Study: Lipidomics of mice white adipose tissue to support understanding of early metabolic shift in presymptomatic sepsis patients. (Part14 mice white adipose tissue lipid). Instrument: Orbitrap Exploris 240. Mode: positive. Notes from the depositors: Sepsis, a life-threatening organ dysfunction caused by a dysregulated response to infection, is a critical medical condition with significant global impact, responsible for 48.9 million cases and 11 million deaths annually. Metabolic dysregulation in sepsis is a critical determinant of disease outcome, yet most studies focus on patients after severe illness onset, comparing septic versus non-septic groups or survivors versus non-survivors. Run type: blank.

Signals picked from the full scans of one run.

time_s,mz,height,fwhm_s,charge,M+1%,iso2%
946,870.739,1.0e5,15,-,-,-
946,766.693,8.1e4,11,-,-,-
946,782.724,7.3e4,21,-,-,-
946,782.584,6.8e4,8,-,-,-
946,953.581,5.0e4,22,-,-,-
947,305.303,5.3e4,41,-,-,-
947,1041.635,5.1e4,5,-,-,-
947,898.668,4.9e4,12,-,-,-
948,855.971,4.9e4,22,-,-,-
948,687.507,5.9e4,26,-,-,-
948,869.648,5.8e4,9,-,-,-
949,871.740,1.1e5,7,-,-,-
950,866.780,9.4e4,10,1,57,-
950,1043.273,6.5e4,24,-,-,-
950,922.843,6.3e4,7,-,-,-
950,828.606,6.4e4,8,-,-,-
950,609.881,5.9e4,5,-,-,-
951,1142.368,7.1e4,3,-,-,-
951,846.836,6.6e4,9,-,-,-
951,579.362,6.5e4,12,-,-,-
951,919.927,6.4e4,5,-,-,-
951,865.528,4.8e4,12,-,-,-
951,710.520,4.7e4,13,-,-,-
952,1143.368,1.2e5,3,1,98,51
952,662.499,5.9e4,9,-,-,-
952,755.221,5.8e4,5,-,-,-
952,691.506,5.6e4,9,-,-,-
952,760.227,1.2e5,12,-,-,-
952,1304.370,1.0e5,3,1,126,-
952,861.633,8.3e4,3,-,-,-
952,755.694,8.0e4,11,-,-,-
952,813.596,7.5e4,7,-,-,-
952,1042.768,7.3e4,38,-,-,-
952,1303.365,6.6e4,3,-,-,-
952,631.393,6.6e4,40,-,-,-
952,578.438,6.0e4,12,-,-,-
952,760.651,5.5e4,4,-,-,-
952,357.927,5.3e4,25,-,-,-
952,981.597,5.2e4,38,-,-,-
952,775.621,4.7e4,5,-,-,-
953,792.707,9.5e4,10,1,52,-
953,927.688,7.7e4,7,-,-,-
953,914.347,6.5e4,36,-,-,-
953,757.556,6.2e4,7,-,-,-
953,1062.780,5.8e4,32,-,-,-
953,972.390,5.4e4,10,-,-,-
953,224.956,5.2e4,44,-,-,-
953,466.374,4.9e4,17,-,-,-
953,617.384,4.8e4,10,-,-,-
954,708.722,1.3e5,10,-,-,-
954,786.575,8.2e4,7,-,-,-
954,751.558,8.1e4,31,-,-,-
954,439.382,7.3e4,64,-,-,-
954,730.704,6.8e4,8,-,-,-
954,884.754,6.4e4,14,-,-,-
954,477.302,6.2e4,42,-,-,-
954,673.415,6.0e4,16,-,-,-
954,934.683,5.7e4,5,-,-,-
954,718.530,5.7e4,12,-,-,-
954,978.762,4.9e4,15,-,-,-
954,754.692,1.7e5,8,-,-,-
954,752.749,1.3e5,7,-,-,-
954,789.576,1.0e5,6,-,-,-
954,776.572,9.7e4,8,-,-,-
954,894.664,7.6e4,18,-,-,-
954,797.663,6.1e4,9,-,-,-
954,637.469,5.0e4,7,2,109,-
955,748.544,1.5e5,10,-,-,-
955,818.724,1.0e5,4,-,-,-
955,624.138,9.5e4,10,-,-,-
955,256.300,8.4e4,16,-,-,-
955,614.409,7.9e4,36,-,-,-
955,812.598,7.6e4,7,-,-,-
955,784.577,7.6e4,5,-,-,-
955,759.647,7.1e4,8,-,-,-
955,584.438,6.6e4,30,-,-,-
955,1024.621,6.6e4,75,-,-,-
955,875.318,5.7e4,7,-,-,-
955,242.925,5.6e4,69,-,-,-
955,653.408,5.5e4,37,-,-,-
955,740.881,4.8e4,5,-,-,-
956,1388.177,1.7e5,5,1,88,54
956,682.179,1.1e5,18,-,-,-
956,245.100,1.1e5,130,-,-,-
956,797.928,1.0e5,9,3,155,-
956,543.842,1.0e5,7,-,-,-
956,510.400,8.8e4,50,-,-,-
956,672.491,7.3e4,16,-,-,-
956,494.442,6.3e4,47,-,-,-
956,789.482,5.0e4,13,-,-,-
956,529.414,5.0e4,10,-,-,-
956,291.253,4.9e4,42,-,-,-
956,770.706,1.7e5,10,1,46,-
956,602.448,1.2e5,172,-,-,-
956,784.721,1.1e5,9,-,-,-
956,527.435,1.0e5,55,-,-,-
956,896.771,9.8e4,6,-,-,-
956,549.416,9.4e4,27,-,-,-
956,836.622,9.1e4,11,-,-,-
956,220.039,9.1e4,73,-,-,-
956,801.587,8.4e4,16,-,-,-
956,837.291,8.1e4,30,-,-,-
956,901.726,7.8e4,6,-,-,-
956,607.959,6.5e4,14,-,-,-
956,753.752,6.5e4,8,-,-,-
956,652.412,6.2e4,40,-,-,-
956,772.233,6.1e4,5,-,-,-
956,436.261,5.4e4,5,-,-,-
956,388.377,5.4e4,9,-,-,-
956,736.586,5.4e4,6,-,-,-
956,227.450,5.0e4,7,-,-,-
957,726.642,2.3e5,5,1,66,-
957,753.560,1.0e5,7,-,-,-
957,1034.678,9.8e4,82,1,58,-
957,926.801,9.5e4,14,-,-,-
957,214.090,9.4e4,85,-,-,-
957,767.563,9.1e4,5,-,-,-
957,875.650,8.8e4,31,-,-,-
957,980.594,8.8e4,82,-,-,-
957,811.758,7.5e4,12,-,-,-
957,573.359,7.3e4,30,-,-,-
957,219.174,7.0e4,67,-,-,-
957,1130.333,6.1e4,18,-,-,-
957,682.514,5.7e4,4,-,-,-
957,962.911,1.0e5,3,-,-,-
957,780.708,8.4e4,10,-,-,-
957,721.207,8.0e4,12,-,-,-
957,226.159,7.1e4,24,-,-,-
957,836.769,7.0e4,5,-,-,-
957,731.660,6.8e4,3,-,-,-
957,785.663,6.7e4,3,-,-,-
957,469.393,6.6e4,80,-,-,-
957,710.517,6.3e4,3,-,-,-
957,565.855,6.2e4,18,-,-,-
957,703.507,6.0e4,9,-,-,-
957,559.425,5.5e4,16,-,-,-
957,568.349,5.3e4,5,-,-,-
957,280.890,5.3e4,22,-,-,-
958,587.366,1.1e5,38,-,-,-
958,644.495,1.1e5,175,-,-,-
958,985.231,8.4e4,5,-,-,-
958,898.666,6.7e4,8,-,-,-
958,850.623,6.5e4,9,-,-,-
958,833.509,6.4e4,7,-,-,-
958,604.455,6.2e4,10,-,-,-
958,885.759,5.5e4,7,-,-,-
958,601.472,5.4e4,20,-,-,-
959,840.126,1.1e5,54,-,-,-
959,777.577,9.2e4,21,-,-,-
959,733.546,7.6e4,31,-,-,-
959,775.686,6.1e4,9,-,-,-
959,920.557,5.8e4,6,-,-,-
959,595.372,4.9e4,13,-,-,-
959,806.723,1.1e5,10,-,-,-
959,607.458,8.8e4,23,-,-,-
959,500.320,6.3e4,7,-,-,-
959,653.408,5.4e4,4,-,-,-
959,226.180,5.2e4,15,-,-,-
960,955.706,1.1e5,21,-,-,-
960,761.466,9.5e4,28,-,-,-
960,643.149,9.3e4,4,-,-,-
960,774.732,8.4e4,9,-,-,-
960,643.819,6.8e4,4,-,-,-
960,953.582,6.6e4,28,-,-,-
960,579.361,6.6e4,5,-,-,-
960,875.318,5.6e4,5,-,-,-
960,639.397,5.5e4,4,-,-,-
961,940.818,1.4e5,10,1,56,-
961,803.588,7.6e4,18,-,-,-
961,587.868,7.6e4,19,-,-,-
961,1072.295,7.2e4,9,-,-,-
961,1027.294,7.1e4,3,-,-,-
961,732.447,6.5e4,12,-,-,-
961,251.185,5.7e4,6,-,-,-
961,639.659,5.6e4,15,-,-,-
961,919.701,2.0e5,9,1,55,-
961,774.565,1.1e5,22,1,56,-
961,817.275,9.3e4,16,-,-,-
961,830.612,8.0e4,7,-,-,-
961,557.349,7.6e4,9,2,75,-
961,631.393,7.5e4,15,-,-,-
961,914.679,6.7e4,13,-,-,-
961,754.552,6.0e4,9,-,-,-
961,236.168,6.0e4,16,-,-,-
961,578.939,5.7e4,7,-,-,-
961,672.527,5.5e4,20,-,-,-
961,497.424,5.5e4,41,-,-,-
961,659.514,5.0e4,5,-,-,-
962,805.493,1.0e5,44,-,-,-
962,243.942,9.4e4,44,-,-,-
962,1035.681,5.8e4,19,-,-,-
962,981.597,5.7e4,21,-,-,-
962,300.202,5.4e4,24,-,-,-
962,534.283,5.4e4,15,-,-,-
962,282.905,5.2e4,22,-,-,-
963,1217.389,1.1e5,3,1,95,56
963,817.941,1.1e5,3,-,-,-
963,779.575,6.2e4,5,-,-,-
963,425.364,5.9e4,13,-,-,-
963,784.577,4.9e4,5,-,-,-
